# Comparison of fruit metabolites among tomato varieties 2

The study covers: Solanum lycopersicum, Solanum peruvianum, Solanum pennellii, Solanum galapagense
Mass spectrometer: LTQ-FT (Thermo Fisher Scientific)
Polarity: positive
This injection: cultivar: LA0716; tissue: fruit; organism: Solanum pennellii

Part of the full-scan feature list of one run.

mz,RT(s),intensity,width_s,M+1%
387.239,2247,8.1e4,9,-
1027.514,2247,7.0e4,17,45
308.001,2247,2.4e4,51,-
854.456,2249,8.9e4,11,40
401.213,2249,8.7e4,13,18
345.101,2249,5.5e4,11,-
868.496,2249,5.0e4,13,42
457.186,2249,2.5e4,15,-
345.104,2249,2.0e4,6,-
303.145,2249,1.9e4,20,-
653.404,2249,1.9e4,17,-
859.438,2251,1.9e5,13,37
875.414,2251,1.4e5,13,43
823.479,2251,1.1e5,10,39
317.161,2251,7.3e4,10,-
840.504,2251,6.6e4,12,34
882.514,2251,2.3e4,17,68
794.265,2251,2.2e4,20,-
735.404,2251,1.6e4,15,-
1147.067,2251,1.6e4,8,-
376.050,2251,1.2e4,22,-
380.035,2252,1.3e5,15,-
290.632,2254,2.5e4,22,-
680.025,2254,1.4e4,17,-
780.538,2260,2.0e4,23,-
780.557,2262,1.5e5,280,-
288.254,2262,4.8e4,9,-
731.543,2262,1.4e4,30,-
540.604,2263,1.7e4,11,86
249.206,2265,3.3e4,19,-
811.922,2265,3.0e4,73,-
818.416,2265,1.6e4,13,-
811.403,2265,1.3e4,15,-
478.300,2268,3.9e4,11,-
266.233,2268,3.9e4,14,-
381.036,2268,2.6e4,6,-
478.287,2270,8.4e4,11,27
382.030,2270,1.7e4,56,-
343.266,2270,1.3e4,14,-
523.258,2271,2.3e4,18,-
309.998,2271,2.0e4,22,-
818.916,2271,1.5e4,55,-
782.552,2274,4.9e4,172,-
387.238,2276,4.1e4,10,-
460.271,2279,1.5e4,10,-
1023.490,2281,1.1e5,14,53
432.233,2281,3.0e4,12,-
541.283,2281,2.9e4,78,-
502.281,2281,2.6e4,14,-
299.149,2281,2.6e4,7,-
846.424,2281,1.9e4,9,-
453.169,2281,1.7e4,15,-
790.226,2281,1.7e4,10,-
432.245,2281,1.5e4,12,-
432.239,2283,1.8e5,14,25
846.446,2283,1.6e5,9,50
790.246,2283,1.3e5,14,44
415.207,2283,7.1e4,10,25
867.374,2283,4.9e4,10,41
649.387,2283,3.4e4,12,-
1196.781,2283,2.9e4,9,85
358.369,2283,2.9e4,7,-
516.297,2283,2.4e4,10,-
387.202,2283,1.4e4,29,-
792.223,2283,1.2e4,7,-
1125.689,2284,1.4e4,70,-
405.249,2288,1.1e5,12,18
266.233,2288,3.6e4,69,-
249.206,2288,3.3e4,12,-
428.266,2288,2.7e4,9,-
405.244,2288,1.9e4,9,-
1141.664,2288,1.2e4,58,-
387.238,2290,4.3e4,12,-
1013.525,2290,2.3e4,9,-
1012.544,2290,1.4e4,9,-
142.098,2291,2.3e4,10,-
731.544,2293,1.2e4,18,-
382.030,2295,1.7e4,25,-
515.323,2297,1.0e5,11,25
497.312,2297,5.5e4,11,26
532.350,2297,4.1e4,11,-
353.269,2297,2.6e4,7,-
515.315,2297,2.4e4,7,35
782.602,2297,1.4e4,73,50
309.998,2298,2.1e4,26,-
401.218,2298,2.0e4,29,-
1120.734,2300,1.4e4,19,-
283.641,2302,1.6e4,14,-
1012.541,2302,1.2e4,16,-
809.492,2304,4.2e4,7,24
749.414,2304,1.9e4,11,-
784.451,2304,1.2e4,9,-
308.001,2307,2.0e4,21,-
784.579,2309,5.4e4,328,-
1013.042,2309,1.6e4,33,-
610.286,2311,1.8e5,378,-
609.271,2311,9.5e4,210,-
782.552,2311,5.8e4,41,-
748.479,2311,2.5e4,41,-
309.998,2311,2.0e4,21,-
1013.523,2311,1.6e4,16,-
673.482,2311,1.4e4,16,-
382.030,2313,1.7e4,25,-
610.296,2313,1.2e4,33,-
379.040,2314,7.8e4,19,-
405.249,2314,5.1e4,7,-
415.232,2314,3.7e4,7,-
780.538,2316,2.2e4,24,43
540.604,2316,1.8e4,45,-
331.176,2316,1.8e4,9,-
1120.733,2316,1.6e4,18,-
783.591,2316,1.4e4,86,-
470.358,2316,1.4e4,40,-
415.233,2318,5.9e4,10,-
869.492,2318,3.0e4,12,-
887.505,2318,2.3e4,7,-
882.510,2320,3.6e4,12,35
450.271,2321,3.4e4,12,-
1041.521,2321,2.3e4,13,-
299.232,2323,4.8e4,5,-
416.237,2323,1.6e4,10,-
811.402,2323,1.6e4,45,-
266.233,2325,3.5e4,18,-
525.376,2325,1.3e4,25,-
299.233,2328,1.7e5,9,-
520.333,2328,1.4e5,13,29
258.207,2328,1.3e5,9,14
473.276,2328,4.3e4,11,-
249.206,2328,3.4e4,74,-
1156.681,2328,3.4e4,8,67
142.098,2328,2.4e4,30,-
1128.620,2328,2.0e4,8,-
540.604,2328,1.6e4,6,-
540.622,2328,1.3e4,13,-
457.281,2329,1.4e5,9,25
654.373,2329,6.5e4,11,37
524.373,2329,4.4e4,33,-
475.292,2329,3.5e4,9,-
457.274,2329,2.0e4,9,-
1245.624,2329,1.7e4,6,-
309.998,2331,1.9e4,19,-
143.118,2332,1.3e4,11,-
611.289,2334,3.4e4,344,-
142.098,2334,2.2e4,8,-
381.036,2339,2.7e4,65,-
308.001,2339,2.3e4,67,-
810.887,2339,1.3e4,12,-
401.218,2339,1.3e4,14,-
540.604,2340,1.9e4,40,-
309.998,2342,1.7e4,14,-
782.552,2344,5.3e4,103,-
869.492,2348,3.5e4,11,-
707.439,2348,1.3e4,11,-
377.042,2349,9.2e4,150,-
401.254,2351,3.4e4,7,-
311.222,2351,1.7e4,14,-
387.238,2351,1.5e4,7,-
1141.664,2351,1.2e4,34,-
475.292,2355,2.2e4,9,-
470.358,2355,1.4e4,30,-
198.186,2355,1.1e4,9,-
309.998,2356,2.1e4,38,-
473.276,2356,2.1e4,12,-
508.313,2356,1.7e4,9,-
292.227,2356,1.3e4,9,-
491.286,2358,7.1e4,10,17
450.270,2358,1.7e4,7,-
381.036,2360,2.6e4,16,-
249.206,2363,3.3e4,16,-
1041.521,2363,2.0e4,18,60
382.030,2363,2.0e4,35,-
415.228,2363,1.8e4,13,-
865.484,2363,1.7e4,7,-
784.560,2363,1.2e4,45,-
415.233,2365,1.2e5,16,17
882.509,2365,4.1e4,13,44
450.271,2365,3.2e4,11,-
331.176,2365,1.4e4,14,-
236.185,2367,6.9e4,13,-
1086.611,2367,2.1e4,11,-
780.539,2367,1.5e4,31,-
907.531,2369,4.3e4,9,40
239.212,2369,1.5e4,128,-
457.281,2371,1.8e5,10,21
654.372,2371,1.5e5,12,35
949.578,2371,6.8e4,9,46
387.238,2371,3.9e4,12,-
457.274,2371,3.5e4,10,-
654.358,2371,2.5e4,10,-
1290.712,2371,2.4e4,7,-
1245.622,2371,2.2e4,15,89
382.030,2371,1.8e4,46,-
675.302,2371,1.6e4,9,-
358.663,2371,1.6e4,10,-
249.206,2372,2.9e4,17,-
1156.681,2374,2.3e4,8,-
346.090,2376,4.6e4,11,20
520.354,2377,2.6e4,14,-
607.266,2377,1.8e4,13,-
1119.733,2379,3.5e4,220,-
1128.616,2379,2.7e4,10,-
520.333,2380,1.6e5,12,26
381.036,2380,2.3e4,22,-
142.098,2380,1.9e4,44,-
783.591,2380,1.4e4,37,-
266.233,2382,3.7e4,53,-
810.399,2382,3.1e4,178,-
522.284,2382,2.5e4,12,-
491.286,2383,1.4e4,11,-
470.358,2383,1.2e4,28,-
236.184,2388,8.2e4,33,-
379.039,2389,9.1e4,52,-
249.206,2389,2.9e4,66,-
782.542,2391,3.2e4,21,-
338.342,2393,3.2e4,25,-
659.142,2394,3.9e4,10,-
609.292,2394,3.9e4,338,-
454.304,2396,1.7e4,10,-
454.287,2397,1.2e5,13,21
401.254,2397,1.9e4,15,-
1129.088,2397,1.2e4,7,-
379.039,2399,8.4e4,8,9
1090.634,2399,5.8e4,10,54
457.274,2399,2.0e4,14,-
836.541,2399,1.3e4,30,-
654.372,2401,9.6e4,12,32
457.281,2401,9.4e4,12,-
345.097,2401,5.0e4,15,-
378.039,2401,4.9e4,178,-
400.380,2401,4.4e4,7,-
308.001,2401,2.3e4,25,-
675.301,2401,1.2e4,9,-
311.222,2403,8.3e4,10,-
654.358,2403,1.7e4,12,-
1245.620,2403,1.5e4,10,-
142.098,2404,2.0e4,21,-
721.418,2404,1.4e4,24,-
381.036,2406,2.8e4,12,-
345.097,2410,3.8e4,22,-
429.249,2411,6.2e4,10,-
464.287,2411,2.9e4,10,-
1055.539,2413,1.4e4,9,-
810.920,2415,1.9e5,336,-
540.613,2415,9.6e4,216,-
610.297,2415,1.4e4,72,-
695.467,2415,1.1e4,49,-
818.415,2416,1.3e4,43,-
469.355,2418,4.6e4,211,35
609.300,2418,1.6e4,220,-
377.042,2420,8.9e4,19,-
382.030,2420,1.5e4,12,-
783.591,2420,1.4e4,63,-
309.998,2421,2.2e4,32,-
308.001,2421,2.1e4,38,-
142.097,2421,1.5e4,7,-
540.939,2421,1.4e4,116,-
266.233,2423,3.3e4,34,-
487.291,2423,3.0e4,14,-
387.238,2423,2.9e4,7,-
733.418,2423,2.0e4,19,-
668.388,2426,1.1e5,10,36
377.042,2426,8.9e4,39,-
489.307,2426,4.3e4,10,-
471.289,2426,3.7e4,12,32
1259.642,2426,1.7e4,8,-
365.670,2426,1.7e4,7,-
768.456,2426,1.6e4,7,-
1103.707,2426,1.5e4,142,-
401.254,2426,1.5e4,15,-
1136.100,2426,1.3e4,8,-
811.404,2426,1.3e4,10,-
751.429,2430,2.4e4,10,-
339.345,2432,2.8e4,12,-
381.036,2432,2.6e4,29,-
429.249,2432,2.5e4,14,-
464.287,2432,1.4e4,10,-
478.266,2437,5.2e4,12,-
382.030,2437,1.8e4,27,-
443.228,2438,4.8e4,10,-
782.551,2438,4.6e4,31,-
541.283,2438,3.7e4,46,-
339.346,2438,3.5e4,7,-
540.604,2438,1.8e4,63,-
499.195,2438,1.5e4,12,-
266.233,2440,2.8e4,10,-
253.086,2440,1.4e4,54,-
711.500,2442,1.2e4,12,-
379.039,2444,7.9e4,10,-
835.537,2444,2.5e4,135,-
506.297,2447,1.7e4,15,-
266.233,2449,3.4e4,21,-
309.998,2449,2.5e4,24,-
308.001,2449,2.3e4,9,-
637.429,2449,1.5e4,29,-
1102.705,2450,3.8e4,429,-
381.036,2450,2.6e4,29,-
867.476,2450,1.9e4,15,-
517.339,2450,1.8e4,10,-
902.513,2450,1.6e4,20,-
744.556,2450,1.6e4,65,-
705.423,2450,1.5e4,21,-
1120.735,2450,1.4e4,82,-
487.291,2450,1.4e4,15,-
505.302,2452,3.5e4,14,27
522.329,2452,1.2e4,7,-
489.307,2454,3.6e4,10,-
811.402,2454,1.2e4,26,-
379.039,2455,8.5e4,58,-
1125.691,2455,1.2e4,10,-
382.030,2457,1.9e4,37,-
636.426,2459,3.4e4,36,-
365.670,2459,1.5e4,12,-
339.346,2462,5.2e4,42,-
1259.644,2464,2.3e4,15,-
689.318,2464,2.1e4,14,-
673.344,2464,1.6e4,15,-
1136.104,2464,1.6e4,14,100
670.337,2464,1.4e4,9,-
480.310,2464,1.2e4,10,-
977.612,2466,1.1e5,9,46
387.238,2466,4.0e4,20,-
471.289,2466,3.6e4,22,25
311.222,2466,3.0e4,8,-
1318.748,2466,1.7e4,8,96
935.562,2469,3.4e4,6,-
249.206,2469,3.3e4,61,-
266.233,2469,3.1e4,15,-
1114.645,2471,4.5e4,8,46
1009.471,2471,2.6e4,11,-
308.001,2471,2.4e4,41,-
734.147,2471,2.4e4,17,-
822.295,2471,1.5e4,11,-
931.471,2472,1.0e5,8,45
464.287,2472,5.7e4,11,-
359.207,2472,5.3e4,11,-
1055.539,2472,4.7e4,11,67
782.552,2472,3.9e4,24,-
915.496,2472,3.8e4,8,54
924.558,2472,2.5e4,10,-
359.099,2472,2.2e4,11,-
429.242,2472,1.7e4,8,-
485.216,2472,1.5e4,6,-
429.249,2474,1.3e5,14,20
1033.549,2474,1.7e4,13,121
681.436,2474,1.7e4,8,-
910.565,2474,1.6e4,6,-
967.394,2476,1.4e5,16,47
717.220,2476,2.7e4,11,-
736.144,2476,2.5e4,14,-
309.998,2476,2.5e4,10,-
1141.664,2476,1.6e4,81,-
540.939,2476,1.2e4,41,-
429.244,2477,1.6e4,8,-
377.043,2482,8.7e4,11,-
293.212,2485,6.2e4,11,-
782.549,2485,3.4e4,8,-
339.346,2488,6.1e4,45,-
338.339,2489,3.9e4,90,-
381.036,2489,2.7e4,24,-
373.187,2489,2.6e4,16,-
253.086,2489,1.3e4,17,-
478.266,2491,4.8e4,18,25
668.373,2493,2.1e4,12,-
783.556,2493,2.0e4,93,-
668.388,2494,1.3e5,14,37
977.611,2494,3.7e4,10,72
1259.643,2494,2.0e4,9,46
1318.746,2494,1.7e4,7,-
377.042,2496,1.0e5,35,-
379.039,2496,9.3e4,39,11
387.238,2496,3.0e4,12,-
266.233,2496,2.8e4,19,-
471.289,2496,2.7e4,10,-
935.562,2496,2.7e4,9,68
1114.645,2496,2.0e4,11,-
689.318,2496,1.6e4,9,-
429.243,2496,1.3e4,13,-
924.525,2500,3.7e4,14,37
443.229,2504,8.4e4,9,-
443.265,2504,3.2e4,11,-
235.183,2505,4.8e4,7,-
415.270,2505,1.5e4,15,-
142.098,2505,1.4e4,21,-
782.552,2507,3.3e4,64,41
381.036,2507,2.8e4,27,-
308.001,2507,2.7e4,66,-
266.233,2507,2.7e4,11,-
915.498,2511,6.8e4,10,50
1055.540,2511,6.1e4,14,61
359.207,2511,3.6e4,14,-
429.244,2511,3.4e4,10,-
910.517,2511,2.6e4,10,-
910.565,2511,2.1e4,12,-
1120.737,2511,1.2e4,25,-
464.287,2513,1.0e5,12,17
931.472,2513,9.0e4,10,40
924.560,2513,3.1e4,14,42
309.998,2513,2.6e4,46,-
249.206,2513,2.6e4,37,-
1033.550,2513,2.4e4,14,97
